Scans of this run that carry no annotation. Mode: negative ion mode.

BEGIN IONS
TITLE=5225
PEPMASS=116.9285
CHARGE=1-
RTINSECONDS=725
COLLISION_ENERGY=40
116.9286 100
99.9258 38
89.0142 1
END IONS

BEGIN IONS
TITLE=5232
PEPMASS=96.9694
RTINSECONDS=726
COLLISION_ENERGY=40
78.9585 100
96.9693 17
END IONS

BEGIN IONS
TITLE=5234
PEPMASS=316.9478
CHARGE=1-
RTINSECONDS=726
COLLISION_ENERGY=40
112.9855 100
56.4657 17
149.3343 17
280.3198 15
52.2861 14
61.5549 14
END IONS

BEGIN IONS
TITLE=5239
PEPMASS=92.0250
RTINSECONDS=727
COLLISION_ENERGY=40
65.0139 100
92.0250 39
END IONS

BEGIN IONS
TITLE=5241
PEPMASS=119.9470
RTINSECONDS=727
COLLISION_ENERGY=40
61.9877 100
68.9336 3
56.0394 3
53.0645 2
END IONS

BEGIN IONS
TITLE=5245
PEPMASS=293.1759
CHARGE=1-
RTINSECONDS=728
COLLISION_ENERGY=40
221.1552 100
220.1477 62
236.1063 44
205.1235 12
192.1153 10
177.0921 8
293.1772 6
71.0134 5
218.0958 3
148.0532 2
164.0844 2
END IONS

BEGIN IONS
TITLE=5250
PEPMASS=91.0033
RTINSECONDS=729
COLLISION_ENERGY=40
65.0139 100
66.3548 52
78.9754 51
71.5022 48
END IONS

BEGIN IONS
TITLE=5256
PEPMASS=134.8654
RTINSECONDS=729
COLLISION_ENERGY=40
134.8656 100
96.9694 1
57.9751 1
END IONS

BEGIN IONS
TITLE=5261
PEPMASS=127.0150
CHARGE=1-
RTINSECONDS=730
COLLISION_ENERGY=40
127.0154 100
82.9459 85
83.9621 70
97.0047 64
89.9851 62
END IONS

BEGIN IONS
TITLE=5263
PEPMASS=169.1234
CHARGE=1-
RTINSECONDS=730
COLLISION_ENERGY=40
126.8813 100
76.9571 12
102.9566 12
68.9952 12
112.9856 10
134.8664 10
146.1837 7
98.0907 7
78.0025 7
81.0899 7
END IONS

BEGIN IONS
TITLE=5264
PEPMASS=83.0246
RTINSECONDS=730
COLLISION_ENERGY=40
83.0247 100
68.0009 2
66.9586 1
55.9210 1
END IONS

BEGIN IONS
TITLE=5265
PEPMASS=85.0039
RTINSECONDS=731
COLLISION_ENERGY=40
85.0039 100
57.9927 5
END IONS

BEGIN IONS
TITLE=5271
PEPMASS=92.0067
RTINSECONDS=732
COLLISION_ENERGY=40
65.0139 100
END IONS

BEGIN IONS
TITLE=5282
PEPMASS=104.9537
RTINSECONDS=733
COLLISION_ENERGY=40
52.4572 100
78.6787 99
END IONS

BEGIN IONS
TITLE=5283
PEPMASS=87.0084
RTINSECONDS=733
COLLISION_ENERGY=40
87.0082 100
72.4941 10
72.6199 9
59.4981 9
61.5636 9
58.3303 8
END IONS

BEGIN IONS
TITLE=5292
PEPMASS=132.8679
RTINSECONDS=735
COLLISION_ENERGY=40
132.8680 100
63.0597 1
96.9698 1
END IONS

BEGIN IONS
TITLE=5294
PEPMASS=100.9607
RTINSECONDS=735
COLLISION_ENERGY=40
100.9608 100
100.9334 18
99.9259 13
100.0036 5
END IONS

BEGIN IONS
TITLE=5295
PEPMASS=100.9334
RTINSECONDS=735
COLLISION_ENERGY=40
100.9335 100
59.0131 3
END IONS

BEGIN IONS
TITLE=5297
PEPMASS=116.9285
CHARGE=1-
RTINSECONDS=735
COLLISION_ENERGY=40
116.9286 100
99.9258 33
100.9260 2
END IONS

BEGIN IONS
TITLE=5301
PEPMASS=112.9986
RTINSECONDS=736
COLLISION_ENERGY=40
68.9952 100
END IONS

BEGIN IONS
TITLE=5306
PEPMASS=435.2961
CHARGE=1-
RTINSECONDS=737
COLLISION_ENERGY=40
423.3849 100
89.2232 86
72.6810 78
87.9384 70
END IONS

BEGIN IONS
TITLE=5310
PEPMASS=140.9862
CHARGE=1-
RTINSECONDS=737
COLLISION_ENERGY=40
92.0798 100
82.9540 96
112.8928 64
73.0633 44
58.9079 41
END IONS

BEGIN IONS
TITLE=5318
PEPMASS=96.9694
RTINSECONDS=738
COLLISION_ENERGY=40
78.9585 100
96.9695 18
END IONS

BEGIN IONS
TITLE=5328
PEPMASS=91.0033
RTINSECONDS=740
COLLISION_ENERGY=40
65.0139 100
51.9437 62
52.1498 57
END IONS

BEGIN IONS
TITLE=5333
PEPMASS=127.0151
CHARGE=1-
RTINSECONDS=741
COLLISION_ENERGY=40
127.0158 100
110.2021 96
82.4981 93
80.9160 86
62.8034 78
END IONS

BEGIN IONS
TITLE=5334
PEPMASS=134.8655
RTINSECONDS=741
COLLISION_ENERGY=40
134.8656 100
99.9255 1
END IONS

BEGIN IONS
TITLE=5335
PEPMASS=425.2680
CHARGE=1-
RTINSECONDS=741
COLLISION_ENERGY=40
301.1110 100
372.7096 98
273.8009 95
86.0068 93
335.7145 90
189.1639 89
163.8100 83
65.9667 82
65.0457 78
89.0540 77
END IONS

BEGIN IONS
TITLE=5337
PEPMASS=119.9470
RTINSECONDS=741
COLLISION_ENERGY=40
61.9879 100
116.9286 4
113.0746 3
65.0139 3
57.0052 3
END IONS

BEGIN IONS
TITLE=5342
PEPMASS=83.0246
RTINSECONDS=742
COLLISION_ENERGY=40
83.0247 100
66.9585 2
68.0010 1
END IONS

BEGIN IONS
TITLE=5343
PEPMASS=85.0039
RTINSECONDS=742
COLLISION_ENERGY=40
85.0039 100
57.9929 3
79.0721 2
END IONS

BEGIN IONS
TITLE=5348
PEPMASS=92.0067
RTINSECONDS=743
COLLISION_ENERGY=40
65.0139 100
END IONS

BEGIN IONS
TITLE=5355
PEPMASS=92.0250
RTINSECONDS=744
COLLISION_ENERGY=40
65.0139 100
92.0250 38
END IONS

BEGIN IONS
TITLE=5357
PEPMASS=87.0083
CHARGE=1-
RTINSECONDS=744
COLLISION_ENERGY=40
87.0084 100
53.7359 11
END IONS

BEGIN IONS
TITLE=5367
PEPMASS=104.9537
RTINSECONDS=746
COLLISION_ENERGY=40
76.9589 100
95.1111 84
100.0439 77
END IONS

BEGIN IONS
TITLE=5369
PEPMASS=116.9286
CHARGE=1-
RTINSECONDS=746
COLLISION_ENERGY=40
116.9286 100
99.9258 36
100.9257 1
END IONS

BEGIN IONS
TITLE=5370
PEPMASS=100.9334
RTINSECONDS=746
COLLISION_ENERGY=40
100.9334 100
83.9307 1
END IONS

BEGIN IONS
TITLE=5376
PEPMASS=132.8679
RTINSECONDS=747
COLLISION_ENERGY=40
132.8684 100
92.0882 3
72.2800 2
END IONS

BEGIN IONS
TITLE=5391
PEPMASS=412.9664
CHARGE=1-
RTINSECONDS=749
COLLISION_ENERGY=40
168.9895 100
218.9863 29
351.0328 25
333.6565 25
339.6931 24
71.0861 23
164.0701 22
END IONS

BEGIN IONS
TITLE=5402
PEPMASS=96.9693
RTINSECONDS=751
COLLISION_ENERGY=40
78.9585 100
96.9695 16
END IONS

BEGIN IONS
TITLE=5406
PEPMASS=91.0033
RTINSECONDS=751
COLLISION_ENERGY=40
66.3012 100
78.2315 97
58.5775 94
86.7193 94
50.2859 91
END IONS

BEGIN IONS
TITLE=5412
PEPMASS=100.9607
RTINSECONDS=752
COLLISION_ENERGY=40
100.9608 100
83.9304 1
70.9284 1
END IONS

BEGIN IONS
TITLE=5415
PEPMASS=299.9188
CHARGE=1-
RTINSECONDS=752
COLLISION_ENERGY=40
207.2218 100
51.7631 97
276.4214 90
116.8944 89
59.4507 86
56.2797 83
51.3660 80
END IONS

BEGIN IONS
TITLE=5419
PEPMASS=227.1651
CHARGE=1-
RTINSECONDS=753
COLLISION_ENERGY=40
227.1660 100
59.8800 67
115.8288 67
173.1063 63
109.3584 60
74.1421 57
57.8032 56
75.2640 54
98.0562 53
END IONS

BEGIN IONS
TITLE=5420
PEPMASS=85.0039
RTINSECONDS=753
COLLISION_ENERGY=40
85.0039 100
57.9925 4
54.0082 2
END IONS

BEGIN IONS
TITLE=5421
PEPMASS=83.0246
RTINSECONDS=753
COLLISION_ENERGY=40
83.0247 100
66.9588 1
66.9026 1
64.0668 1
END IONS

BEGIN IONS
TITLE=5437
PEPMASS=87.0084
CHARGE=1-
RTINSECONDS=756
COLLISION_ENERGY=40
87.0083 100
75.7582 12
70.9806 11
73.5657 11
57.6207 10
END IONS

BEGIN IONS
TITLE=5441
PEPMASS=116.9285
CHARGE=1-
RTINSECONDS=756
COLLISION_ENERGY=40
116.9286 100
99.9258 34
100.9261 1
END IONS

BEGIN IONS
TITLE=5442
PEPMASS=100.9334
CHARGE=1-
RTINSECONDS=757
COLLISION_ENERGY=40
100.9334 100
83.9303 1
74.0425 1
END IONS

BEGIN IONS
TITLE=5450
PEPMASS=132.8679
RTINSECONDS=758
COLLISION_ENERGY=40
132.8680 100
115.9200 2
96.9690 2
81.9781 1
END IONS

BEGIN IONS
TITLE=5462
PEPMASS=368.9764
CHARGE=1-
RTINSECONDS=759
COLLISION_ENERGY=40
168.9895 100
368.9767 62
308.2228 29
245.9965 28
94.0726 28
273.3352 26
358.2343 26
162.2092 25
END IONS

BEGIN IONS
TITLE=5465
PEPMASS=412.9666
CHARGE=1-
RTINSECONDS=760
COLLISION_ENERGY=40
168.9891 100
368.9755 60
352.1070 11
107.9003 11
316.9651 11
END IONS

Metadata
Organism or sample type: Canis lupus familiaris
Mass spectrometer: Thermo Q Exactive Orbitrap
Material: serum
Run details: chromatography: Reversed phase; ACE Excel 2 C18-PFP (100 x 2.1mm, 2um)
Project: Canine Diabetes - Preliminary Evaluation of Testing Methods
